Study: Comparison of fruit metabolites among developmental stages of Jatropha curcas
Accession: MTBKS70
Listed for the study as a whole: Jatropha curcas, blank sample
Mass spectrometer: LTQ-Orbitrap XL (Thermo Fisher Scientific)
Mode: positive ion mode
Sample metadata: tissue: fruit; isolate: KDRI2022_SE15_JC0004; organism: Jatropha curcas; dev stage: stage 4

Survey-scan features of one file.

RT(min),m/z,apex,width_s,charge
21.98,437.108,1.5e5,10,1
21.98,213.185,7.4e4,10,-
21.98,606.182,6.4e4,9,-
21.98,524.307,5.5e4,7,-
22.01,885.228,7.9e4,12,2
22.01,619.166,7.6e4,9,-
22.01,579.150,6.0e4,10,-
22.04,1373.232,1.1e5,7,1
22.04,502.564,5.6e4,10,-
22.04,853.985,5.4e4,7,3
22.04,518.539,4.5e4,11,2
22.07,965.084,1.6e5,9,1
22.07,963.108,1.1e5,10,1
22.07,490.040,9.2e4,10,2
22.07,510.553,7.5e4,14,-
22.07,979.080,7.4e4,9,-
22.07,1280.977,7.3e4,9,1
22.07,506.048,5.7e4,10,2
22.07,1281.478,5.6e4,9,-
22.07,498.026,4.9e4,7,-
22.10,445.302,3.7e5,7,1
22.10,361.165,2.0e5,9,1
22.10,153.018,7.3e4,23,-
22.10,483.045,4.9e4,10,2
22.10,570.255,4.7e4,7,-
22.13,505.264,1.9e5,9,1
22.13,540.301,1.3e5,9,1
22.13,373.222,7.7e4,7,-
22.13,211.169,7.0e4,9,-
22.16,471.186,9.6e4,9,-
22.16,321.108,6.8e4,9,-
22.16,702.297,5.6e4,10,-
22.16,588.265,4.7e4,7,-
22.16,489.196,4.5e4,9,-
22.19,347.133,1.5e5,7,-
22.19,213.112,6.0e4,10,-
22.19,993.061,5.0e4,18,-
22.19,264.533,4.5e4,12,-
22.19,433.102,4.4e4,16,-
22.22,177.034,3.5e5,19,-
22.22,1387.211,1.0e5,11,1
22.22,256.547,9.0e4,9,-
22.22,455.095,6.8e4,11,-
22.22,979.063,5.8e4,13,-
22.25,235.173,4.7e4,12,-
22.25,433.096,4.6e4,11,-
22.27,517.543,8.6e4,18,2
22.27,977.087,7.1e4,18,1
22.31,455.198,4.7e4,8,2
22.34,813.078,1.6e5,15,1
22.34,227.128,6.6e4,10,-
22.37,1000.127,5.7e4,17,1
22.40,483.222,8.3e4,10,-
22.40,386.123,8.1e4,8,-
22.40,465.212,7.6e4,10,1
22.40,426.233,7.6e4,10,-
22.40,462.698,6.9e4,8,2
22.40,179.013,6.5e4,139,-
22.40,199.180,5.6e4,17,-
22.44,130.008,2.5e5,28,-
22.44,464.203,1.6e5,10,-
22.44,505.264,8.8e4,8,-
22.44,235.175,6.8e4,57,-
22.44,659.350,5.3e4,10,-
22.47,207.985,5.1e4,66,-
22.47,686.323,4.6e4,10,-
22.50,563.933,4.5e4,43,-
22.53,252.087,3.7e5,11,1
22.53,533.259,3.5e5,10,1
22.53,432.186,6.4e4,8,-
22.53,550.285,5.1e4,10,-
22.56,368.170,5.2e4,9,-
22.56,397.149,4.6e4,10,-
22.59,404.191,2.7e5,8,1
22.59,126.091,6.2e4,17,-
22.59,465.102,5.6e4,13,-
22.59,387.165,4.3e4,8,-
22.63,579.171,4.3e5,10,1
22.63,304.165,1.3e5,8,-
22.66,937.094,8.8e4,31,-
22.66,505.264,8.1e4,11,1
22.66,373.222,7.3e4,10,-
22.66,816.353,6.6e4,8,2
22.66,411.951,6.5e4,17,-
22.69,973.116,1.6e5,11,1
22.69,1160.164,1.0e5,10,1
22.72,130.008,2.3e5,102,1
22.72,213.076,5.0e4,11,-
22.72,414.233,4.5e4,8,-
22.78,273.076,1.2e5,10,-
22.78,435.092,7.9e4,8,-
22.82,998.111,2.3e5,11,1
22.85,331.045,5.7e4,10,-
22.88,742.125,1.6e5,8,1
22.88,211.169,1.2e5,10,-
22.88,463.123,1.1e5,11,-
22.88,522.291,8.8e4,10,-
22.91,177.034,3.7e5,57,-
22.91,569.186,2.5e5,8,1
22.91,282.021,4.6e4,50,-
